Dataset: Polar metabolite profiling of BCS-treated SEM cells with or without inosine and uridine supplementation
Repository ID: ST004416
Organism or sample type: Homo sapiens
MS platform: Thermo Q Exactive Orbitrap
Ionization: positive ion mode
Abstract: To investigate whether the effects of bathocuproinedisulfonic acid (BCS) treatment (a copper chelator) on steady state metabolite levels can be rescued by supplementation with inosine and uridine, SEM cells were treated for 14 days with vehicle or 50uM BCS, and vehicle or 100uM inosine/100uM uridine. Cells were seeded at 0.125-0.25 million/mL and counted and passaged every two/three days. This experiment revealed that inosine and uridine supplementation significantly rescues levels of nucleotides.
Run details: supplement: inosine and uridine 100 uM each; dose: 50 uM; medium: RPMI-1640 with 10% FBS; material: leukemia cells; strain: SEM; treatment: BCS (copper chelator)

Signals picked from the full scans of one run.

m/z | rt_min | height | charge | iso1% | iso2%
170.117 | 7.46 | 2.5e5 | - | - | -
122.071 | 7.46 | 1.2e5 | - | - | -
290.269 | 7.46 | 9.1e4 | - | - | -
132.060 | 7.48 | 6.1e5 | - | - | -
98.984 | 7.48 | 2.5e5 | - | - | -
321.129 | 7.48 | 1.3e5 | - | - | -
175.072 | 7.50 | 3.1e5 | - | - | -
294.109 | 7.50 | 2.9e5 | - | - | -
178.159 | 7.50 | 1.9e5 | - | - | -
387.089 | 7.50 | 1.5e5 | - | - | -
160.097 | 7.50 | 1.1e5 | - | - | -
499.215 | 7.52 | 4.2e5 | - | - | -
258.087 | 7.52 | 3.8e5 | - | - | -
176.092 | 7.52 | 2.4e5 | - | - | -
216.050 | 7.52 | 2.3e5 | - | - | -
123.100 | 7.52 | 2.0e5 | - | - | -
90.091 | 7.52 | 2.0e5 | - | - | -
295.211 | 7.52 | 1.2e5 | - | - | -
84.044 | 7.54 | 6.5e5 | - | - | -
284.106 | 7.54 | 6.1e5 | - | - | -
142.050 | 7.54 | 4.8e5 | - | - | -
332.095 | 7.54 | 4.5e5 | - | - | -
402.132 | 7.54 | 4.1e5 | - | - | -
290.134 | 7.54 | 3.0e5 | - | - | -
441.131 | 7.54 | 2.8e5 | - | - | -
258.136 | 7.54 | 2.0e5 | - | - | -
214.099 | 7.54 | 1.3e5 | - | - | -
293.084 | 7.56 | 8.3e5 | - | - | -
83.060 | 7.56 | 7.7e5 | - | - | -
310.112 | 7.56 | 7.0e5 | - | - | -
394.134 | 7.56 | 4.5e5 | - | - | -
274.091 | 7.56 | 4.4e5 | - | - | -
458.122 | 7.56 | 4.1e5 | - | - | -
430.127 | 7.56 | 2.8e5 | - | - | -
134.072 | 7.56 | 2.7e5 | - | - | -
288.069 | 7.56 | 2.2e5 | - | - | -
457.138 | 7.56 | 2.0e5 | - | - | -
124.039 | 7.56 | 1.7e5 | - | - | -
174.128 | 7.56 | 1.5e5 | - | - | -
259.107 | 7.58 | 8.8e5 | - | - | -
258.128 | 7.58 | 5.8e5 | - | - | -
98.984 | 7.58 | 4.2e5 | - | - | -
361.087 | 7.58 | 4.1e5 | - | - | -
136.112 | 7.58 | 3.2e5 | - | - | -
688.112 | 7.58 | 3.0e5 | - | - | -
283.109 | 7.58 | 2.5e5 | - | - | -
123.044 | 7.60 | 2.9e5 | - | - | -
79.228 | 7.60 | 2.8e5 | - | - | -
227.102 | 7.60 | 1.8e5 | - | - | -
166.071 | 7.62 | 8.7e5 | - | - | -
203.055 | 7.62 | 8.1e5 | - | - | -
335.081 | 7.62 | 8.0e5 | - | - | -
265.111 | 7.62 | 7.1e5 | - | - | -
203.103 | 7.62 | 6.7e5 | - | - | -
552.059 | 7.62 | 6.0e5 | - | - | -
265.103 | 7.62 | 5.6e5 | - | - | -
201.087 | 7.62 | 5.5e5 | - | - | -
218.066 | 7.62 | 5.4e5 | - | - | -
208.081 | 7.62 | 5.4e5 | - | - | -
336.325 | 7.62 | 5.0e5 | - | - | -
214.071 | 7.62 | 4.0e5 | - | - | -
227.055 | 7.62 | 3.8e5 | - | - | -
150.128 | 7.62 | 3.6e5 | - | - | -
357.081 | 7.62 | 3.3e5 | - | - | -
405.208 | 7.62 | 3.3e5 | - | - | -
71.073 | 7.62 | 3.2e5 | - | - | -
195.061 | 7.62 | 3.1e5 | - | - | -
173.201 | 7.62 | 2.9e5 | - | - | -
292.102 | 7.62 | 2.9e5 | - | - | -
125.071 | 7.62 | 2.8e5 | - | - | -
321.092 | 7.62 | 2.8e5 | - | - | -
112.087 | 7.62 | 2.5e5 | - | - | -
189.196 | 7.62 | 2.4e5 | - | - | -
158.045 | 7.62 | 2.4e5 | - | - | -
186.040 | 7.62 | 2.2e5 | - | - | -
168.069 | 7.62 | 2.2e5 | - | - | -
312.114 | 7.62 | 2.1e5 | - | - | -
166.062 | 7.62 | 1.9e5 | - | - | -
207.061 | 7.62 | 1.8e5 | - | - | -
84.044 | 7.63 | 8.4e5 | - | - | -
442.128 | 7.63 | 7.6e5 | - | - | -
312.092 | 7.63 | 6.8e5 | - | - | -
231.047 | 7.63 | 6.5e5 | - | - | -
192.087 | 7.63 | 5.4e5 | - | - | -
239.139 | 7.63 | 4.4e5 | - | - | -
253.091 | 7.63 | 3.4e5 | - | - | -
185.044 | 7.63 | 3.4e5 | - | - | -
197.056 | 7.63 | 3.0e5 | - | - | -
265.066 | 7.63 | 3.0e5 | - | - | -
426.124 | 7.63 | 2.7e5 | - | - | -
147.091 | 7.63 | 2.5e5 | - | - | -
324.092 | 7.63 | 2.4e5 | - | - | -
256.092 | 7.63 | 2.4e5 | - | - | -
609.056 | 7.63 | 2.4e5 | - | - | -
209.044 | 7.63 | 2.0e5 | - | - | -
211.169 | 7.63 | 2.0e5 | - | - | -
143.034 | 7.65 | 7.2e5 | - | - | -
333.569 | 7.65 | 7.0e5 | - | - | -
667.134 | 7.65 | 6.1e5 | - | - | -
712.066 | 7.65 | 5.7e5 | - | - | -
124.073 | 7.65 | 4.5e5 | - | - | -
162.040 | 7.65 | 4.3e5 | - | - | -
279.071 | 7.65 | 4.2e5 | - | - | -
125.023 | 7.65 | 4.1e5 | - | - | -
133.074 | 7.65 | 4.1e5 | - | - | -
191.055 | 7.65 | 4.1e5 | - | - | -
226.092 | 7.65 | 3.9e5 | - | - | -
317.047 | 7.65 | 3.2e5 | - | - | -
248.040 | 7.65 | 3.2e5 | - | - | -
194.066 | 7.65 | 3.1e5 | - | - | -
79.007 | 7.65 | 3.0e5 | - | - | -
228.108 | 7.65 | 2.9e5 | - | - | -
156.077 | 7.65 | 2.9e5 | - | - | -
251.076 | 7.65 | 2.2e5 | - | - | -
209.154 | 7.65 | 2.2e5 | - | - | -
219.057 | 7.65 | 2.1e5 | - | - | -
248.017 | 7.65 | 2.0e5 | - | - | -
252.071 | 7.65 | 1.8e5 | - | - | -
79.672 | 7.65 | 1.7e5 | - | - | -
208.169 | 7.65 | 1.6e5 | - | - | -
132.025 | 7.67 | 8.6e5 | - | - | -
495.062 | 7.67 | 7.1e5 | - | - | -
257.998 | 7.67 | 6.9e5 | - | - | -
658.065 | 7.67 | 5.7e5 | - | - | -
607.059 | 7.67 | 4.7e5 | - | - | -
414.123 | 7.67 | 4.6e5 | - | - | -
444.134 | 7.67 | 4.4e5 | - | - | -
204.050 | 7.67 | 4.4e5 | - | - | -
204.044 | 7.67 | 4.3e5 | - | - | -
433.094 | 7.67 | 3.9e5 | - | - | -
371.041 | 7.67 | 3.8e5 | - | - | -
505.048 | 7.67 | 3.8e5 | - | - | -
132.107 | 7.67 | 3.8e5 | - | - | -
181.049 | 7.67 | 3.7e5 | - | - | -
164.092 | 7.67 | 3.5e5 | - | - | -
157.013 | 7.67 | 3.3e5 | - | - | -
428.139 | 7.67 | 3.2e5 | - | - | -
452.044 | 7.67 | 3.0e5 | - | - | -
221.065 | 7.67 | 2.9e5 | - | - | -
139.039 | 7.67 | 2.6e5 | - | - | -
169.049 | 7.67 | 2.6e5 | - | - | -
271.044 | 7.67 | 2.4e5 | - | - | -
309.129 | 7.67 | 2.2e5 | - | - | -
228.050 | 7.67 | 2.2e5 | - | - | -
200.055 | 7.67 | 2.1e5 | - | - | -
255.058 | 7.67 | 2.1e5 | - | - | -
396.113 | 7.67 | 1.7e5 | - | - | -
137.023 | 7.67 | 1.7e5 | - | - | -
209.049 | 7.67 | 1.5e5 | - | - | -
395.047 | 7.69 | 7.1e5 | - | - | -
173.044 | 7.69 | 6.8e5 | - | - | -
215.055 | 7.69 | 5.8e5 | - | - | -
660.062 | 7.69 | 5.2e5 | - | - | -
146.165 | 7.69 | 5.0e5 | - | - | -
276.195 | 7.69 | 4.9e5 | - | - | -
85.028 | 7.69 | 4.4e5 | - | - | -
662.059 | 7.69 | 3.9e5 | - | - | -
416.139 | 7.69 | 3.8e5 | - | - | -
190.071 | 7.69 | 3.6e5 | - | - | -
132.081 | 7.69 | 3.5e5 | - | - | -
79.229 | 7.69 | 3.5e5 | - | - | -
238.092 | 7.69 | 3.2e5 | - | - | -
155.034 | 7.69 | 3.0e5 | - | - | -
556.054 | 7.69 | 2.8e5 | - | - | -
230.046 | 7.69 | 2.6e5 | - | - | -
180.087 | 7.69 | 2.6e5 | - | - | -
398.129 | 7.69 | 2.5e5 | - | - | -
363.032 | 7.69 | 2.5e5 | - | - | -
147.065 | 7.69 | 2.3e5 | - | - | -
550.062 | 7.69 | 2.3e5 | - | - | -
157.050 | 7.69 | 2.1e5 | - | - | -
223.081 | 7.69 | 2.1e5 | - | - | -
384.093 | 7.69 | 2.0e5 | - | - | -
214.099 | 7.69 | 1.9e5 | - | - | -
310.310 | 7.69 | 1.8e5 | - | - | -
79.450 | 7.69 | 1.5e5 | - | - | -
283.049 | 7.71 | 8.9e5 | - | - | -
450.047 | 7.71 | 8.5e5 | - | - | -
503.051 | 7.71 | 8.4e5 | - | - | -
243.050 | 7.71 | 8.2e5 | - | - | -
184.082 | 7.71 | 8.0e5 | - | - | -
111.008 | 7.71 | 7.3e5 | - | - | -
375.091 | 7.71 | 7.1e5 | - | - | -
389.056 | 7.71 | 6.1e5 | - | - | -
432.143 | 7.71 | 5.9e5 | - | - | -
430.108 | 7.71 | 5.8e5 | - | - | -
344.041 | 7.71 | 5.3e5 | - | - | -
113.023 | 7.71 | 5.2e5 | - | - | -
554.055 | 7.71 | 5.1e5 | - | - | -
97.028 | 7.71 | 4.5e5 | - | - | -
227.183 | 7.71 | 4.1e5 | - | - | -
286.113 | 7.71 | 4.1e5 | - | - | -
95.013 | 7.71 | 3.8e5 | - | - | -
233.026 | 7.71 | 3.6e5 | - | - | -
219.047 | 7.71 | 3.4e5 | - | - | -
176.055 | 7.71 | 3.4e5 | - | - | -
415.028 | 7.71 | 3.0e5 | - | - | -
217.071 | 7.71 | 3.0e5 | - | - | -
79.451 | 7.71 | 2.9e5 | - | - | -
553.059 | 7.71 | 2.8e5 | - | - | -
